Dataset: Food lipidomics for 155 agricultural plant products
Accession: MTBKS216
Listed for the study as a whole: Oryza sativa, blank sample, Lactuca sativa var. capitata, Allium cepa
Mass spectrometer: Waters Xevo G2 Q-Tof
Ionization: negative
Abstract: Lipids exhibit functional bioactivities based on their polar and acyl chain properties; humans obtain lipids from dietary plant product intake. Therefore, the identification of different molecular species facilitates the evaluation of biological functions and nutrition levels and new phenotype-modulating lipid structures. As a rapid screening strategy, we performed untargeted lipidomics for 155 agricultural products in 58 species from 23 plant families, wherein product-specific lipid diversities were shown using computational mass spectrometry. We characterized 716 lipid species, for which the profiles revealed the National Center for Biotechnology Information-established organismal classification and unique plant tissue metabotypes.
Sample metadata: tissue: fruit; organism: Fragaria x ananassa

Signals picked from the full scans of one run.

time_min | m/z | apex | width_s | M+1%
6.50 | 146.963 | 2.9e2 | 1 | -
6.50 | 1445.926 | 2.5e2 | 2 | -
6.50 | 159.980 | 2.2e2 | 2 | -
6.50 | 1466.927 | 1.9e2 | 2 | -
6.51 | 693.451 | 3.9e2 | 2 | -
6.51 | 142.882 | 2.3e2 | 4 | -
6.51 | 855.680 | 4.9e2 | 2 | -
6.51 | 101.933 | 2.1e2 | 1 | -
6.51 | 673.482 | 2.1e2 | 2 | -
6.51 | 106.037 | 2.8e2 | 3 | -
6.51 | 158.888 | 1.6e2 | 1 | -
6.52 | 1031.776 | 2.3e2 | 3 | -
6.52 | 556.482 | 1.3e2 | 2 | -
6.53 | 671.471 | 4.3e2 | 3 | -
6.53 | 1032.802 | 3.0e2 | 1 | -
6.53 | 124.046 | 1.5e2 | 2 | -
6.53 | 197.801 | 1.3e2 | 2 | -
6.53 | 221.840 | 3.2e2 | 3 | -
6.53 | 697.485 | 2.7e2 | 4 | -
6.53 | 144.885 | 2.4e2 | 3 | -
6.54 | 107.023 | 2.0e2 | 2 | -
6.54 | 144.879 | 3.4e2 | 4 | -
6.54 | 219.849 | 3.2e2 | 2 | -
6.54 | 255.824 | 2.8e2 | 2 | -
6.54 | 107.026 | 1.7e2 | 2 | -
6.54 | 159.972 | 1.7e2 | 2 | -
6.54 | 101.936 | 1.6e2 | 2 | -
6.55 | 200.859 | 2.2e2 | 3 | -
6.55 | 142.880 | 1.6e2 | 2 | -
6.55 | 320.720 | 2.9e2 | 2 | -
6.55 | 146.963 | 2.4e2 | 4 | -
6.55 | 137.032 | 1.9e2 | 2 | -
6.55 | 169.874 | 1.0e2 | 3 | -
6.55 | 130.038 | 9.6e1 | 3 | -
6.56 | 120.057 | 1.6e2 | 4 | -
6.56 | 318.717 | 8.9e1 | 1 | -
6.56 | 1445.941 | 2.8e2 | 4 | -
6.56 | 160.894 | 2.2e2 | 2 | -
6.57 | 699.488 | 2.9e2 | 1 | -
6.57 | 123.055 | 2.8e2 | 3 | -
6.57 | 137.014 | 1.3e2 | 3 | -
6.57 | 856.683 | 2.2e2 | 3 | -
6.58 | 671.486 | 3.3e2 | 3 | -
6.58 | 136.053 | 3.9e2 | 1 | -
6.58 | 142.883 | 3.6e2 | 2 | -
6.58 | 134.033 | 1.8e2 | 1 | -
6.58 | 824.548 | 9.5e1 | 2 | -
6.58 | 673.478 | 9.4e1 | 3 | -
6.58 | 159.977 | 3.0e2 | 4 | -
6.59 | 691.453 | 2.3e2 | 2 | -
6.60 | 199.804 | 3.8e2 | 2 | -
6.60 | 670.453 | 3.5e2 | 2 | -
6.60 | 221.840 | 2.5e2 | 2 | -
6.60 | 910.706 | 1.9e2 | 2 | -
6.60 | 257.817 | 2.4e2 | 2 | -
6.60 | 261.895 | 1.8e2 | 2 | -
6.60 | 137.008 | 1.1e2 | 3 | -
6.61 | 110.041 | 3.9e2 | 2 | -
6.61 | 181.940 | 2.6e2 | 3 | -
6.61 | 696.474 | 2.0e2 | 5 | -
6.61 | 156.060 | 1.3e2 | 3 | -
6.62 | 107.023 | 2.0e2 | 2 | -
6.62 | 196.884 | 1.0e2 | 2 | -
6.62 | 148.053 | 1.6e2 | 3 | -
6.63 | 197.814 | 3.1e2 | 3 | -
6.63 | 136.050 | 2.2e2 | 3 | -
6.64 | 200.860 | 3.7e2 | 1 | -
6.64 | 1444.950 | 3.0e2 | 2 | -
6.65 | 261.893 | 3.4e2 | 1 | -
6.65 | 182.840 | 1.3e2 | 3 | -
6.65 | 877.674 | 3.6e2 | 4 | -
6.65 | 879.677 | 3.0e2 | 2 | -
6.65 | 134.893 | 2.2e2 | 2 | -
6.65 | 905.700 | 1.6e2 | 4 | -
6.66 | 142.882 | 2.9e2 | 3 | -
6.66 | 122.035 | 1.3e2 | 3 | -
6.66 | 322.715 | 3.6e2 | 3 | -
6.67 | 694.457 | 2.8e2 | 2 | -
6.67 | 195.813 | 2.4e2 | 2 | -
6.67 | 116.021 | 1.8e2 | 2 | -
6.67 | 144.882 | 3.2e2 | 4 | -
6.67 | 695.469 | 4.5e2 | 3 | -
6.67 | 123.059 | 2.9e2 | 2 | -
6.67 | 162.894 | 8.5e1 | 2 | -
6.68 | 697.486 | 3.6e2 | 3 | -
6.68 | 191.021 | 2.4e2 | 3 | -
6.68 | 257.825 | 1.4e2 | 3 | -
6.68 | 169.876 | 1.1e2 | 2 | -
6.68 | 160.842 | 8.8e1 | 2 | -
6.69 | 1443.920 | 2.5e2 | 3 | -
6.69 | 854.641 | 1.2e2 | 2 | -
6.69 | 669.465 | 3.8e2 | 2 | -
6.70 | 107.024 | 1.9e2 | 3 | -
6.70 | 146.965 | 2.0e2 | 2 | -
6.70 | 159.978 | 1.6e2 | 2 | -
6.70 | 1419.920 | 2.5e2 | 1 | -
6.70 | 221.843 | 1.9e2 | 2 | -
6.70 | 136.052 | 1.3e2 | 2 | -
6.71 | 1448.956 | 2.3e2 | 2 | -
6.72 | 197.809 | 4.7e2 | 4 | -
6.72 | 137.033 | 1.6e2 | 2 | -
6.73 | 199.805 | 2.5e2 | 2 | -
6.73 | 697.490 | 3.1e2 | 3 | -
6.73 | 101.936 | 2.2e2 | 3 | -
6.74 | 219.841 | 1.9e2 | 2 | -
6.74 | 197.818 | 1.5e2 | 3 | -
6.74 | 322.720 | 4.6e2 | 2 | -
6.74 | 670.465 | 1.9e2 | 2 | -
6.74 | 148.050 | 1.1e2 | 2 | -
6.75 | 693.439 | 1.6e2 | 2 | -
6.75 | 120.055 | 1.5e2 | 2 | -
6.75 | 299.201 | 5.0e2 | 4 | -
6.75 | 200.857 | 1.4e2 | 4 | -
6.75 | 159.975 | 1.4e2 | 3 | -
6.76 | 143.039 | 4.0e2 | 2 | -
6.76 | 106.043 | 1.3e2 | 2 | -
6.76 | 116.929 | 1.3e2 | 2 | -
6.76 | 693.450 | 2.2e2 | 4 | -
6.76 | 670.448 | 1.9e2 | 2 | -
6.76 | 227.937 | 1.5e2 | 2 | -
6.77 | 219.845 | 4.9e2 | 1 | -
6.77 | 142.880 | 2.8e2 | 3 | -
6.77 | 199.804 | 2.3e2 | 1 | -
6.77 | 139.050 | 1.8e2 | 1 | -
6.77 | 159.981 | 2.0e2 | 4 | -
6.78 | 320.711 | 2.5e2 | 3 | -
6.78 | 191.020 | 2.1e2 | 3 | -
6.78 | 127.050 | 2.1e2 | 1 | -
6.78 | 1448.966 | 2.0e2 | 2 | -
6.78 | 107.026 | 1.9e2 | 3 | -
6.78 | 124.052 | 1.1e2 | 3 | -
6.79 | 115.003 | 3.4e2 | 4 | -
6.79 | 142.882 | 2.7e2 | 3 | -
6.80 | 195.811 | 3.7e2 | 2 | -
6.80 | 670.463 | 1.2e2 | 2 | -
6.80 | 121.038 | 5.1e2 | 2 | -
6.81 | 197.807 | 3.9e2 | 3 | -
6.81 | 322.716 | 3.9e2 | 5 | -
6.81 | 197.811 | 3.8e2 | 5 | -
6.81 | 102.932 | 1.4e2 | 2 | -
6.81 | 204.931 | 1.0e2 | 2 | -
6.82 | 221.843 | 4.9e2 | 2 | -
6.82 | 698.487 | 2.1e2 | 2 | -
6.82 | 134.895 | 1.4e2 | 1 | -
6.82 | 669.450 | 4.8e2 | 4 | -
6.82 | 318.721 | 2.5e2 | 4 | -
6.82 | 182.841 | 2.1e2 | 2 | -
6.82 | 101.934 | 1.6e2 | 3 | -
6.83 | 109.039 | 4.8e2 | 6 | -
6.83 | 673.484 | 9.8e1 | 3 | -
6.84 | 913.722 | 2.4e2 | 2 | -
6.84 | 221.848 | 1.8e2 | 2 | -
6.84 | 224.905 | 1.0e2 | 3 | -
6.85 | 115.003 | 3.1e2 | 3 | -
6.85 | 1448.952 | 1.0e2 | 3 | -
6.85 | 144.878 | 4.1e2 | 3 | -
6.85 | 255.820 | 1.8e2 | 1 | -
6.85 | 112.039 | 1.8e2 | 2 | -
6.85 | 120.057 | 1.3e2 | 3 | -
6.85 | 137.005 | 1.3e2 | 2 | -
6.85 | 199.805 | 2.3e2 | 2 | -
6.86 | 159.977 | 4.8e2 | 2 | -
6.86 | 146.963 | 4.0e2 | 1 | -
6.87 | 136.053 | 2.3e2 | 1 | -
6.87 | 142.885 | 1.8e2 | 4 | -
6.87 | 324.709 | 1.6e2 | 2 | -
6.87 | 756.435 | 1.3e2 | 3 | -
6.87 | 693.447 | 3.3e2 | 3 | -
6.87 | 560.442 | 1.3e2 | 2 | -
6.88 | 219.842 | 3.8e2 | 2 | -
6.89 | 134.039 | 1.9e2 | 5 | -
6.90 | 697.487 | 4.9e2 | 1 | -
6.90 | 669.445 | 2.3e2 | 3 | -
6.90 | 696.469 | 2.1e2 | 4 | -
6.90 | 320.720 | 2.6e2 | 3 | -
6.90 | 107.025 | 1.7e2 | 2 | -
6.90 | 826.565 | 1.4e2 | 2 | -
6.90 | 299.206 | 4.2e2 | 2 | -
6.90 | 221.843 | 3.8e2 | 3 | -
6.90 | 559.439 | 2.2e2 | 2 | -
6.91 | 144.882 | 3.1e2 | 4 | -
6.91 | 169.875 | 1.1e2 | 3 | -
6.92 | 115.007 | 2.9e2 | 2 | -
6.92 | 123.052 | 2.9e2 | 2 | -
6.92 | 146.878 | 1.6e2 | 4 | -
6.92 | 671.473 | 3.6e2 | 2 | -
6.92 | 585.538 | 1.8e2 | 2 | -
6.92 | 146.963 | 1.5e2 | 2 | -
6.92 | 1446.961 | 2.2e2 | 2 | 64
6.92 | 142.883 | 2.1e2 | 3 | -
6.92 | 1443.934 | 1.9e2 | 2 | -
6.93 | 197.805 | 2.0e2 | 4 | -
6.93 | 320.716 | 4.4e2 | 2 | -
6.94 | 195.816 | 3.2e2 | 2 | -
6.94 | 672.477 | 3.0e2 | 3 | -
6.94 | 159.975 | 1.6e2 | 3 | -
6.94 | 219.847 | 4.3e2 | 3 | -
6.95 | 144.879 | 2.9e2 | 5 | -
6.95 | 318.714 | 1.7e2 | 1 | -
6.95 | 156.895 | 1.1e2 | 2 | -
